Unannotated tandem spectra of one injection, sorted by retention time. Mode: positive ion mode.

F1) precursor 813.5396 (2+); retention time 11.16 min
| m/z | rel. int. |
|---|---|
| 57.0700 | 14 |
| 67.0541 | 14 |
| 69.0698 | 8 |
| 71.0854 | 13 |
| 79.0540 | 7 |
| 81.0698 | 16 |
| 83.0854 | 10 |
| 85.1010 | 9 |
| 91.0541 | 11 |
| 93.0696 | 9 |
| 95.0853 | 24 |
| 97.1010 | 8 |
| 105.0698 | 6 |
| 107.0855 | 7 |
| 109.1009 | 15 |
| 113.0309 | 9 |
| 117.0700 | 3 |
| 119.0853 | 7 |
| 120.9659 | 38 |
| 121.1007 | 5 |
| 123.1166 | 4 |
| 131.0856 | 4 |
| 133.1011 | 6 |
| 184.0733 | 4 |
| 203.1793 | 6 |
| 207.9980 | 7 |
| 210.0049 | 3 |
| 211.0079 | 100 |
| 339.2891 | 3 |
| 341.3043 | 36 |
| 342.3070 | 7 |
| 395.3132 | 4 |
| 603.5340 | 11 |
| 625.5164 | 10 |
| 627.5317 | 12 |
| 628.5320 | 9 |

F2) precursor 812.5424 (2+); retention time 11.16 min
| m/z | rel. int. |
|---|---|
| 57.0700 | 33 |
| 67.0543 | 21 |
| 69.0699 | 14 |
| 71.0855 | 31 |
| 79.0539 | 17 |
| 81.0697 | 33 |
| 83.0853 | 12 |
| 85.1011 | 24 |
| 91.0543 | 23 |
| 91.9912 | 7 |
| 93.0697 | 17 |
| 95.0854 | 46 |
| 97.1012 | 9 |
| 105.0696 | 14 |
| 107.0853 | 11 |
| 109.1010 | 17 |
| 119.0852 | 24 |
| 120.9659 | 10 |
| 121.1014 | 6 |
| 123.1164 | 8 |
| 131.0851 | 6 |
| 133.1010 | 17 |
| 146.9814 | 8 |
| 147.1169 | 10 |
| 159.1171 | 6 |
| 171.1162 | 6 |
| 184.0731 | 9 |
| 203.1792 | 21 |
| 207.9979 | 15 |
| 209.0016 | 11 |
| 210.0048 | 11 |
| 264.2673 | 6 |
| 341.3043 | 100 |
| 361.2723 | 6 |
| 569.4489 | 6 |
| 627.5319 | 74 |

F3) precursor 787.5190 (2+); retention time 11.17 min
| m/z | rel. int. |
|---|---|
| 57.0699 | 5 |
| 67.0540 | 4 |
| 69.0698 | 5 |
| 71.0853 | 6 |
| 81.0696 | 5 |
| 83.0854 | 6 |
| 85.1012 | 3 |
| 91.9974 | 4 |
| 95.0853 | 8 |
| 97.1009 | 4 |
| 109.1010 | 5 |
| 113.0312 | 7 |
| 120.9659 | 36 |
| 121.1015 | 4 |
| 123.1163 | 2 |
| 135.1171 | 2 |
| 143.8843 | 2 |
| 184.0738 | 4 |
| 207.9976 | 5 |
| 210.0041 | 2 |
| 211.0079 | 100 |
| 264.3013 | 2 |
| 356.2002 | 2 |
| 457.3700 | 2 |
| 483.4002 | 3 |
| 577.5192 | 14 |
| 599.4978 | 9 |

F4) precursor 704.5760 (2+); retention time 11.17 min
| m/z | rel. int. |
|---|---|
| 86.0962 | 8 |
| 124.9997 | 3 |
| 184.0730 | 100 |
| 185.0767 | 5 |

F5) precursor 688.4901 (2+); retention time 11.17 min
| m/z | rel. int. |
|---|---|
| 57.0699 | 12 |
| 67.0542 | 14 |
| 69.0699 | 20 |
| 71.0855 | 8 |
| 81.0697 | 25 |
| 83.0854 | 23 |
| 85.1010 | 6 |
| 86.0966 | 5 |
| 93.0698 | 9 |
| 95.0853 | 29 |
| 97.1011 | 15 |
| 105.0696 | 56 |
| 106.0730 | 26 |
| 109.1011 | 16 |
| 111.1166 | 8 |
| 117.0695 | 7 |
| 121.1009 | 23 |
| 123.1168 | 12 |
| 131.0855 | 9 |
| 135.1168 | 15 |
| 137.1325 | 7 |
| 149.1322 | 6 |
| 184.0733 | 26 |
| 219.2106 | 10 |
| 237.2211 | 15 |
| 280.2632 | 10 |
| 311.2581 | 17 |
| 384.3251 | 7 |
| 385.3277 | 26 |
| 386.3346 | 38 |
| 387.3429 | 51 |
| 388.3464 | 46 |
| 389.3505 | 23 |
| 403.3597 | 9 |
| 405.3753 | 9 |
| 547.4708 | 100 |

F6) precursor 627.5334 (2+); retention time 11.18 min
| m/z | rel. int. |
|---|---|
| 55.0544 | 17 |
| 57.0700 | 75 |
| 67.0542 | 53 |
| 69.0698 | 26 |
| 71.0854 | 64 |
| 79.0540 | 34 |
| 81.0697 | 64 |
| 83.0853 | 26 |
| 85.1010 | 41 |
| 91.0540 | 47 |
| 93.0696 | 35 |
| 95.0853 | 87 |
| 97.0648 | 8 |
| 97.1006 | 20 |
| 105.0697 | 33 |
| 107.0851 | 18 |
| 109.1010 | 32 |
| 111.1166 | 9 |
| 117.0696 | 9 |
| 119.0854 | 32 |
| 121.1008 | 15 |
| 123.1166 | 15 |
| 129.0694 | 8 |
| 131.0850 | 17 |
| 133.1009 | 32 |
| 137.1321 | 6 |
| 147.1168 | 11 |
| 157.1008 | 9 |
| 161.1320 | 9 |
| 171.1162 | 7 |
| 203.1788 | 16 |
| 267.2672 | 8 |
| 339.2893 | 5 |
| 341.3042 | 100 |
| 395.3131 | 6 |
| 627.5291 | 27 |

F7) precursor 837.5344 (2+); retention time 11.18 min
| m/z | rel. int. |
|---|---|
| 67.0542 | 4 |
| 69.0697 | 2 |
| 71.0854 | 5 |
| 79.0541 | 3 |
| 81.0696 | 7 |
| 83.0853 | 4 |
| 85.1009 | 3 |
| 91.0540 | 6 |
| 93.0697 | 5 |
| 95.0855 | 7 |
| 97.1009 | 2 |
| 105.0700 | 3 |
| 109.1010 | 5 |
| 113.0312 | 8 |
| 117.0696 | 2 |
| 119.0853 | 3 |
| 120.9657 | 33 |
| 131.0854 | 2 |
| 133.1009 | 3 |
| 146.9814 | 5 |
| 207.9979 | 5 |
| 210.0046 | 3 |
| 211.0077 | 100 |
| 341.3045 | 7 |
| 569.4521 | 3 |
| 627.5327 | 7 |
| 649.5163 | 21 |
| 651.5315 | 6 |
| 652.5349 | 4 |
| 693.4385 | 2 |
| 747.4789 | 3 |

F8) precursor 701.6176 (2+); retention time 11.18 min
| m/z | rel. int. |
|---|---|
| 81.0696 | 2 |
| 86.0961 | 3 |
| 105.0695 | 23 |
| 109.1009 | 2 |
| 117.0695 | 15 |
| 122.0967 | 2 |
| 131.0852 | 14 |
| 145.1008 | 6 |
| 159.1165 | 3 |
| 173.1320 | 4 |
| 184.0728 | 26 |
| 187.1481 | 4 |
| 201.1634 | 5 |
| 271.2062 | 2 |
| 355.2987 | 12 |
| 367.2999 | 5 |
| 384.3251 | 100 |
| 401.3517 | 43 |
| 665.5950 | 8 |

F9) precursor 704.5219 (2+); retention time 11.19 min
| m/z | rel. int. |
|---|---|
| 86.0962 | 7 |
| 124.9997 | 3 |
| 184.0730 | 100 |
| 185.0766 | 7 |

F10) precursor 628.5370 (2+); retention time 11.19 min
| m/z | rel. int. |
|---|---|
| 55.0543 | 12 |
| 57.0700 | 100 |
| 58.0731 | 13 |
| 67.0540 | 53 |
| 69.0699 | 35 |
| 71.0856 | 72 |
| 71.0891 | 12 |
| 72.0888 | 21 |
| 79.0540 | 36 |
| 81.0698 | 73 |
| 83.0853 | 28 |
| 85.1010 | 53 |
| 91.0541 | 41 |
| 91.9914 | 20 |
| 93.0698 | 33 |
| 95.0854 | 91 |
| 96.0886 | 13 |
| 97.0646 | 15 |
| 97.1010 | 30 |
| 105.0697 | 41 |
| 107.0853 | 19 |
| 109.1009 | 28 |
| 111.1169 | 12 |
| 117.0697 | 12 |
| 119.0847 | 49 |
| 121.1008 | 14 |
| 133.1015 | 17 |
| 134.1040 | 12 |
| 147.1184 | 11 |
| 203.1785 | 18 |
| 216.3310 | 10 |
| 341.3045 | 51 |
| 342.3068 | 46 |
| 411.3435 | 10 |
| 628.5356 | 37 |
| 650.9526 | 10 |

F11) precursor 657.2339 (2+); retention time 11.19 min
| m/z | rel. int. |
|---|---|
| 60.0444 | 17 |
| 84.0442 | 6 |
| 95.0851 | 3 |
| 96.0442 | 7 |
| 97.0285 | 3 |
| 98.0600 | 6 |
| 103.0389 | 7 |
| 105.0697 | 8 |
| 121.0282 | 29 |
| 126.0548 | 21 |
| 138.0548 | 34 |
| 144.0653 | 34 |
| 150.0550 | 6 |
| 151.0389 | 5 |
| 154.0493 | 4 |
| 166.0492 | 8 |
| 167.0336 | 48 |
| 168.0653 | 13 |
| 172.0603 | 5 |
| 178.0501 | 4 |
| 179.0337 | 22 |
| 182.0447 | 4 |
| 184.0603 | 4 |
| 185.0445 | 3 |
| 186.0758 | 53 |
| 196.0601 | 7 |
| 197.0442 | 28 |
| 204.0864 | 36 |
| 214.0712 | 13 |
| 215.0546 | 8 |
| 232.0809 | 7 |
| 256.0809 | 13 |
| 274.0915 | 100 |
| 292.1021 | 16 |
| 358.3086 | 12 |
| 384.3250 | 7 |

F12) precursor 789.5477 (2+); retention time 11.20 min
| m/z | rel. int. |
|---|---|
| 55.0543 | 11 |
| 57.0699 | 17 |
| 67.0543 | 21 |
| 69.0698 | 22 |
| 71.0853 | 16 |
| 79.0540 | 7 |
| 81.0697 | 33 |
| 83.0855 | 19 |
| 85.1009 | 12 |
| 86.0963 | 7 |
| 87.7935 | 4 |
| 93.0695 | 9 |
| 95.0853 | 40 |
| 96.0891 | 4 |
| 97.1011 | 13 |
| 107.0853 | 8 |
| 109.1012 | 20 |
| 120.7883 | 4 |
| 120.9659 | 6 |
| 121.1012 | 11 |
| 123.1166 | 9 |
| 135.1164 | 8 |
| 137.1316 | 7 |
| 155.0098 | 6 |
| 163.1483 | 5 |
| 169.9770 | 4 |
| 174.8914 | 4 |
| 184.0731 | 100 |
| 210.4497 | 4 |
| 211.0084 | 13 |
| 341.3037 | 12 |
| 342.3098 | 4 |
| 353.2834 | 6 |
| 601.5162 | 19 |
| 603.5344 | 53 |
| 604.5361 | 66 |

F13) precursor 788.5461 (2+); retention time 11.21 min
| m/z | rel. int. |
|---|---|
| 55.0544 | 6 |
| 57.0701 | 18 |
| 67.0542 | 21 |
| 69.0698 | 17 |
| 71.0855 | 19 |
| 79.0540 | 7 |
| 81.0697 | 30 |
| 82.7413 | 3 |
| 83.0852 | 16 |
| 85.1011 | 6 |
| 88.0391 | 5 |
| 91.0544 | 5 |
| 93.0698 | 7 |
| 95.0854 | 35 |
| 97.1009 | 14 |
| 107.0848 | 6 |
| 109.1010 | 19 |
| 111.1162 | 6 |
| 113.0310 | 5 |
| 120.9658 | 20 |
| 121.1012 | 10 |
| 123.1167 | 7 |
| 135.1165 | 9 |
| 138.1502 | 3 |
| 149.1317 | 4 |
| 151.1481 | 4 |
| 184.0730 | 10 |
| 211.0078 | 54 |
| 254.3059 | 3 |
| 263.2352 | 5 |
| 339.2881 | 7 |
| 341.3044 | 8 |
| 350.2689 | 4 |
| 578.5206 | 8 |
| 603.5333 | 100 |
| 698.4282 | 4 |

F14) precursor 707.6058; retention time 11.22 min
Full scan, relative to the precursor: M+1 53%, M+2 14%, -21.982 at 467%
| m/z | rel. int. |
|---|---|
| 86.0962 | 2 |
| 113.8700 | 1 |
| 124.9997 | 2 |
| 184.0732 | 27 |
| 185.0771 | 6 |
| 186.0785 | 3 |
| 391.7899 | 1 |
| 438.8720 | 1 |
| 444.5381 | 1 |
| 472.6621 | 1 |
| 472.7249 | 1 |
| 561.8889 | 1 |
| 607.8937 | 1 |
| 707.6042 | 100 |

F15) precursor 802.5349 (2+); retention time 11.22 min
| m/z | rel. int. |
|---|---|
| 57.0699 | 3 |
| 67.0542 | 7 |
| 67.1660 | 2 |
| 69.0698 | 4 |
| 69.3409 | 3 |
| 71.0729 | 4 |
| 71.0856 | 5 |
| 79.0542 | 4 |
| 80.0880 | 3 |
| 81.0696 | 8 |
| 84.0911 | 3 |
| 86.0963 | 42 |
| 90.7967 | 3 |
| 91.0540 | 3 |
| 91.3795 | 3 |
| 91.9920 | 6 |
| 93.0697 | 6 |
| 95.0853 | 5 |
| 119.0852 | 3 |
| 119.6190 | 3 |
| 120.9662 | 8 |
| 121.1016 | 5 |
| 121.1127 | 3 |
| 135.2930 | 3 |
| 135.6883 | 3 |
| 139.0163 | 3 |
| 146.9814 | 100 |
| 159.7997 | 3 |
| 184.0725 | 8 |
| 211.0077 | 20 |
| 311.2585 | 9 |
| 415.8556 | 4 |
| 597.4880 | 11 |
| 619.4680 | 94 |
| 743.4608 | 8 |

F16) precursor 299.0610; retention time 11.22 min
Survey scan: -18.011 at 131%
| m/z | rel. int. |
|---|---|
| 73.0470 | 9 |
| 77.0130 | 5 |
| 91.0573 | 20 |
| 117.1510 | 5 |
| 146.8540 | 6 |
| 187.0766 | 6 |
| 218.8956 | 6 |
| 267.0152 | 6 |
| 268.9956 | 15 |
| 283.0489 | 44 |
| 285.0273 | 100 |
| 299.0634 | 31 |

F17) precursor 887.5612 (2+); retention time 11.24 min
| m/z | rel. int. |
|---|---|
| 67.0542 | 2 |
| 69.0698 | 3 |
| 71.0855 | 3 |
| 81.0696 | 5 |
| 83.0853 | 3 |
| 85.1008 | 2 |
| 95.0855 | 7 |
| 97.1010 | 3 |
| 109.1011 | 3 |
| 203.0517 | 5 |
| 265.0080 | 4 |
| 283.0182 | 100 |
| 341.3043 | 7 |
| 605.5502 | 14 |
| 627.5317 | 4 |

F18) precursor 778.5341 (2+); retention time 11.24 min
| m/z | rel. int. |
|---|---|
| 57.0700 | 8 |
| 60.2449 | 3 |
| 67.0541 | 10 |
| 69.0697 | 10 |
| 71.0854 | 3 |
| 72.7875 | 3 |
| 81.0696 | 11 |
| 83.0854 | 11 |
| 86.0963 | 44 |
| 91.9983 | 6 |
| 93.0699 | 4 |
| 95.0853 | 11 |
| 97.1010 | 4 |
| 107.0853 | 4 |
| 108.5547 | 3 |
| 109.1011 | 6 |
| 121.1006 | 6 |
| 123.1168 | 6 |
| 124.9998 | 4 |
| 135.1168 | 5 |
| 144.2318 | 3 |
| 146.9815 | 100 |
| 179.7987 | 4 |
| 184.0731 | 77 |
| 185.0761 | 6 |
| 197.4591 | 3 |
| 237.2197 | 5 |
| 264.8454 | 3 |
| 283.3092 | 3 |
| 450.7613 | 3 |
| 484.8703 | 3 |
| 573.4889 | 21 |
| 591.5338 | 5 |
| 593.5393 | 4 |
| 595.4678 | 57 |
| 719.4581 | 7 |

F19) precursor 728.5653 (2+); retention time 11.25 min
| m/z | rel. int. |
|---|---|
| 71.0728 | 2 |
| 86.0963 | 33 |
| 87.0997 | 5 |
| 146.9816 | 52 |
| 147.9853 | 2 |
| 148.9860 | 2 |
| 184.0733 | 18 |
| 282.2693 | 2 |
| 505.5064 | 6 |
| 523.5200 | 2 |
| 543.4923 | 4 |
| 544.4957 | 18 |
| 545.5007 | 100 |
| 668.4839 | 6 |
| 669.4924 | 43 |
| 669.6065 | 2 |
| 728.5679 | 5 |

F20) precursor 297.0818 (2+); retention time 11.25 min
| m/z | rel. int. |
|---|---|
| 73.0466 | 2 |
| 91.0572 | 3 |
| 225.0425 | 3 |
| 266.9985 | 4 |
| 281.0503 | 10 |
| 283.0298 | 20 |
| 299.0609 | 100 |

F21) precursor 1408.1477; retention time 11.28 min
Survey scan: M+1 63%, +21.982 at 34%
| m/z | rel. int. |
|---|---|
| 124.9995 | 6 |
| 184.0729 | 100 |
| 185.0765 | 5 |

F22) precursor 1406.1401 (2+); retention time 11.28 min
| m/z | rel. int. |
|---|---|
| 124.9995 | 5 |
| 184.0729 | 100 |

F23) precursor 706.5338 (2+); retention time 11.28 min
| m/z | rel. int. |
|---|---|
| 60.0809 | 2 |
| 86.0962 | 8 |
| 124.9995 | 4 |
| 184.0730 | 100 |
| 185.0765 | 17 |
| 186.0773 | 3 |

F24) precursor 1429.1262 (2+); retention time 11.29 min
| m/z | rel. int. |
|---|---|
| 146.9814 | 24 |
| 178.1687 | 2 |
| 198.0892 | 5 |
| 215.6800 | 2 |
| 263.2202 | 2 |
| 486.7912 | 2 |
| 502.4984 | 4 |
| 521.5090 | 3 |
| 542.4893 | 100 |
| 543.4925 | 66 |
| 544.4946 | 8 |
| 666.4822 | 75 |
| 667.4847 | 56 |
| 668.4860 | 6 |
| 720.8077 | 3 |
| 725.4329 | 3 |
| 725.5543 | 37 |
| 726.5586 | 28 |
| 727.5586 | 5 |
| 1020.8898 | 2 |
| 1244.5767 | 2 |

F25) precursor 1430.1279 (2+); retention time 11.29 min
| m/z | rel. int. |
|---|---|
| 139.0889 | 2 |
| 143.3459 | 2 |
| 146.9814 | 33 |
| 198.0881 | 3 |
| 230.1084 | 3 |
| 248.5415 | 2 |
| 339.7570 | 2 |
| 502.4983 | 3 |
| 520.5007 | 2 |
| 542.4900 | 100 |
| 543.4924 | 56 |
| 544.4956 | 67 |
| 545.4944 | 3 |
| 666.4821 | 84 |
| 667.4842 | 44 |
| 668.4882 | 55 |
| 669.4899 | 4 |
| 690.5809 | 3 |
| 724.2269 | 2 |
| 725.5535 | 42 |
| 726.5583 | 23 |
| 727.5623 | 31 |
| 728.5566 | 3 |
| 1087.4453 | 3 |
| 1397.5699 | 3 |

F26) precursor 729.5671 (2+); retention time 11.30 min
| m/z | rel. int. |
|---|---|
| 56.6789 | 3 |
| 57.0701 | 3 |
| 59.2845 | 3 |
| 71.0729 | 3 |
| 71.0854 | 3 |
| 86.0963 | 48 |
| 87.0995 | 12 |
| 87.9888 | 3 |
| 89.6343 | 5 |
| 97.1009 | 3 |
| 102.1098 | 3 |
| 103.6307 | 4 |
| 141.3056 | 3 |
| 144.7294 | 4 |
| 146.9815 | 65 |
| 147.9847 | 8 |
| 184.0730 | 24 |
| 215.2079 | 4 |
| 344.5737 | 4 |
| 438.7562 | 3 |
| 486.7091 | 4 |
| 506.5130 | 7 |
| 544.4951 | 15 |
| 545.5015 | 27 |
| 546.5054 | 100 |
| 669.4910 | 8 |
| 670.4958 | 54 |
| 751.6911 | 4 |

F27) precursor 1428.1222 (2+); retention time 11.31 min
| m/z | rel. int. |
|---|---|
| 146.9813 | 17 |
| 184.2079 | 2 |
| 198.0891 | 3 |
| 272.7600 | 2 |
| 502.4989 | 3 |
| 542.4894 | 100 |
| 543.4920 | 2 |
| 666.4808 | 88 |
| 667.4842 | 4 |
| 725.4341 | 3 |
| 725.5554 | 39 |
| 860.4276 | 3 |
| 1224.9875 | 2 |

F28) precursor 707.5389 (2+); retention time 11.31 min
| m/z | rel. int. |
|---|---|
| 60.0808 | 2 |
| 86.0962 | 8 |
| 124.9995 | 4 |
| 184.0730 | 100 |
| 185.0766 | 20 |
| 186.0774 | 8 |

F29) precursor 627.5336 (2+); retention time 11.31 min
| m/z | rel. int. |
|---|---|
| 51.8432 | 7 |
| 55.0543 | 14 |
| 57.0700 | 84 |
| 58.3061 | 7 |
| 67.0541 | 42 |
| 69.0698 | 23 |
| 71.0853 | 67 |
| 78.8644 | 8 |
| 79.0542 | 27 |
| 81.0697 | 54 |
| 83.0853 | 29 |
| 85.1010 | 35 |
| 91.0540 | 42 |
| 93.0697 | 35 |
| 95.0854 | 80 |
| 97.0645 | 10 |
| 97.1008 | 26 |
| 105.0696 | 26 |
| 107.0855 | 11 |
| 109.1008 | 36 |
| 119.0852 | 41 |
| 120.8101 | 9 |
| 121.1006 | 11 |
| 123.1167 | 11 |
| 131.0852 | 17 |
| 133.1007 | 18 |
| 147.1167 | 13 |
| 149.1323 | 16 |
| 203.1790 | 23 |
| 215.3926 | 9 |
| 270.8676 | 9 |
| 341.3036 | 100 |
| 391.8882 | 11 |
| 627.5327 | 22 |

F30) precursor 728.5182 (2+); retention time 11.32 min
| m/z | rel. int. |
|---|---|
| 57.0700 | 7 |
| 67.0541 | 2 |
| 69.0697 | 3 |
| 71.0729 | 3 |
| 71.0854 | 7 |
| 81.0697 | 3 |
| 83.0855 | 3 |
| 85.1010 | 4 |
| 86.0962 | 39 |
| 87.0994 | 2 |
| 91.9979 | 2 |
| 95.0853 | 7 |
| 109.1012 | 3 |
| 123.1165 | 3 |
| 146.9814 | 100 |
| 413.2057 | 2 |
| 523.4699 | 18 |
| 544.4962 | 11 |
| 545.4420 | 12 |
| 545.4993 | 31 |
| 669.4789 | 13 |
| 728.5209 | 3 |

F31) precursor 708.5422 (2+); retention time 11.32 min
| m/z | rel. int. |
|---|---|
| 60.0809 | 2 |
| 86.0962 | 8 |
| 124.9995 | 4 |
| 184.0730 | 100 |
| 185.0766 | 24 |
| 186.0775 | 12 |

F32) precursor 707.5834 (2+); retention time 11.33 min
| m/z | rel. int. |
|---|---|
| 86.0963 | 7 |
| 124.9995 | 4 |
| 184.0730 | 100 |
| 185.0766 | 17 |

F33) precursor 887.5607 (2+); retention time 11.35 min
| m/z | rel. int. |
|---|---|
| 69.0694 | 2 |
| 71.0852 | 4 |
| 81.0696 | 3 |
| 83.0855 | 2 |
| 85.1009 | 3 |
| 95.0852 | 6 |
| 109.1009 | 4 |
| 121.1010 | 2 |
| 135.1168 | 2 |
| 146.9816 | 3 |
| 203.0518 | 3 |
| 231.5746 | 2 |
| 265.0078 | 6 |
| 283.0182 | 100 |
| 341.3045 | 4 |
| 605.5501 | 12 |
| 627.5311 | 4 |

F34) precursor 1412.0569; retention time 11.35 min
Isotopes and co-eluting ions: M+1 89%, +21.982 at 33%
| m/z | rel. int. |
|---|---|
| 124.9996 | 6 |
| 184.0730 | 100 |
| 706.5363 | 5 |

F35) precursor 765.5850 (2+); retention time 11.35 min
| m/z | rel. int. |
|---|---|
| 57.0701 | 7 |
| 67.0542 | 3 |
| 69.0698 | 5 |
| 71.0854 | 6 |
| 81.0698 | 7 |
| 83.0854 | 7 |
| 85.1010 | 5 |
| 86.0964 | 5 |
| 95.0853 | 8 |
| 97.1011 | 5 |
| 109.1011 | 4 |
| 121.1007 | 4 |
| 123.1170 | 3 |
| 135.1162 | 3 |
| 146.9816 | 2 |
| 184.0731 | 100 |
| 341.3033 | 3 |
| 577.5171 | 28 |

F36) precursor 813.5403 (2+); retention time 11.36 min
| m/z | rel. int. |
|---|---|
| 57.0701 | 18 |
| 67.0541 | 14 |
| 69.0699 | 7 |
| 71.0854 | 19 |
| 79.0540 | 7 |
| 81.0699 | 26 |
| 83.0854 | 12 |
| 85.1011 | 18 |
| 86.0961 | 11 |
| 91.0542 | 12 |
| 93.0697 | 10 |
| 95.0854 | 37 |
| 97.1008 | 13 |
| 109.1010 | 18 |
| 113.0311 | 7 |
| 119.0854 | 7 |
| 120.9659 | 62 |
| 123.1173 | 7 |
| 144.0591 | 6 |
| 146.9815 | 43 |
| 184.0736 | 6 |
| 203.1786 | 7 |
| 207.9977 | 50 |
| 209.0010 | 38 |
| 211.0080 | 100 |
| 339.2885 | 6 |
| 341.3040 | 32 |
| 342.3067 | 7 |
| 545.4540 | 9 |
| 603.5320 | 16 |
| 605.5516 | 7 |
| 625.5195 | 15 |
| 627.5314 | 18 |
| 628.5366 | 20 |
| 669.4467 | 13 |
| 728.5115 | 11 |

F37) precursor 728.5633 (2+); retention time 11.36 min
| m/z | rel. int. |
|---|---|
| 57.0700 | 9 |
| 67.0540 | 2 |
| 69.0699 | 3 |
| 71.0728 | 3 |
| 71.0854 | 9 |
| 81.0698 | 5 |
| 83.0854 | 3 |
| 85.1011 | 5 |
| 86.0963 | 29 |
| 95.0854 | 8 |
| 97.1008 | 3 |
| 109.1009 | 6 |
| 123.1162 | 2 |
| 146.9814 | 100 |
| 211.2054 | 2 |
| 413.2047 | 3 |
| 441.2331 | 2 |
| 523.4709 | 23 |
| 545.4506 | 35 |
| 669.4453 | 8 |

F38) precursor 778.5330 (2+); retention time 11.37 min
| m/z | rel. int. |
|---|---|
| 55.0543 | 4 |
| 57.0699 | 7 |
| 66.4890 | 3 |
| 66.5347 | 3 |
| 67.0541 | 6 |
| 67.9326 | 3 |
| 69.0699 | 5 |
| 71.0855 | 7 |
| 74.0959 | 4 |
| 77.8935 | 3 |
| 81.0697 | 12 |
| 83.0854 | 7 |
| 85.1578 | 3 |
| 86.0963 | 39 |
| 92.7526 | 3 |
| 93.0694 | 4 |
| 95.0854 | 11 |
| 97.1013 | 4 |
| 109.1008 | 6 |
| 123.1168 | 5 |
| 135.1167 | 5 |
| 145.0522 | 3 |
| 146.9815 | 100 |
| 162.2282 | 3 |
| 184.0729 | 28 |
| 192.0220 | 3 |
| 330.7241 | 3 |
| 438.6311 | 4 |
| 445.6331 | 4 |
| 544.4738 | 4 |
| 572.9518 | 3 |
| 573.4852 | 17 |
| 595.4677 | 52 |
| 719.4578 | 9 |
| 778.5266 | 6 |
| 792.9864 | 4 |

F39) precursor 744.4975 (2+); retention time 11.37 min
| m/z | rel. int. |
|---|---|
| 86.0963 | 9 |
| 124.9995 | 3 |
| 162.9555 | 3 |
| 184.0731 | 100 |

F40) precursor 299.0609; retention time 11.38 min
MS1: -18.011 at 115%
| m/z | rel. int. |
|---|---|
| 73.0467 | 11 |
| 91.0576 | 8 |
| 91.9985 | 11 |
| 227.0406 | 9 |
| 241.8349 | 6 |
| 267.0179 | 11 |
| 268.9963 | 16 |
| 275.2022 | 6 |
| 283.0489 | 42 |
| 285.0275 | 100 |
| 299.0613 | 23 |

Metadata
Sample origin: Homo sapiens
Mass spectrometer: Thermo Q Exactive Orbitrap
Treatment: 13C3 serine tracer
Time: 24 hours
Strain: A549
Method: reversed phase C18, positive mode
Material: lung cancer cells
Genotype: wild type
Project: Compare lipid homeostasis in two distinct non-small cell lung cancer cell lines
